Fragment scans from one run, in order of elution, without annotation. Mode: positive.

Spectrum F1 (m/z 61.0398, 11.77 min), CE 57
59.9198 1
61.0398 100
61.0839 1

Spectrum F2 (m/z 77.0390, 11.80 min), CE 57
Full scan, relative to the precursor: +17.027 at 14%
50.0155 15
50.2957 10
51.0232 100
53.0390 27
56.0991 10
77.0387 41

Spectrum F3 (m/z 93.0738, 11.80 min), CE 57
86.4382 100

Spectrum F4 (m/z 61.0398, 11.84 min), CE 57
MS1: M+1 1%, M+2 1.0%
61.0398 100

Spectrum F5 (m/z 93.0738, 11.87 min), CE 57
50.0827 95
73.2731 100

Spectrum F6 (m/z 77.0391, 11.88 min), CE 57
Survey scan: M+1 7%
50.0154 24
50.7758 8
51.0232 100
53.0388 18
69.3166 6
72.8063 6
73.9239 6
74.7497 6
77.0386 41

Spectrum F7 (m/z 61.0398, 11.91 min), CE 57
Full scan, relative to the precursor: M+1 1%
61.0398 100
61.0840 1

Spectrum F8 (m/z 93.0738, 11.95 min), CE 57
57.0290 83
59.9995 82
62.0417 79
64.0326 78
67.9616 100
67.9966 71
71.8800 84
81.0097 77

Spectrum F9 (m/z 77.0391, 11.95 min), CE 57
50.0153 22
51.0232 100
53.0388 17
66.5534 7
77.0384 28

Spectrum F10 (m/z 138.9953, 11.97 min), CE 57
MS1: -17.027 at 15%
55.0082 96
56.9423 86
72.9370 100

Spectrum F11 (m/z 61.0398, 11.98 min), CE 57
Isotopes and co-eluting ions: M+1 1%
61.0398 100

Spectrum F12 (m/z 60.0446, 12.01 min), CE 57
55.6948 4
60.0446 100

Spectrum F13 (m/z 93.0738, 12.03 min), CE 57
52.9072 71
58.0052 78
58.0543 76
59.9394 82
62.0947 100
69.0169 82
77.0834 78
79.1090 93
81.0715 84
84.0366 80
89.0746 75

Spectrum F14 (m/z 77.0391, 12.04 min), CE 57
50.0154 22
51.0232 100
53.0389 17
61.5453 7
62.3163 6
77.0384 23

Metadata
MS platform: Thermo Q Exactive HF hybrid Orbitrap
Sample: run type: blank
Project: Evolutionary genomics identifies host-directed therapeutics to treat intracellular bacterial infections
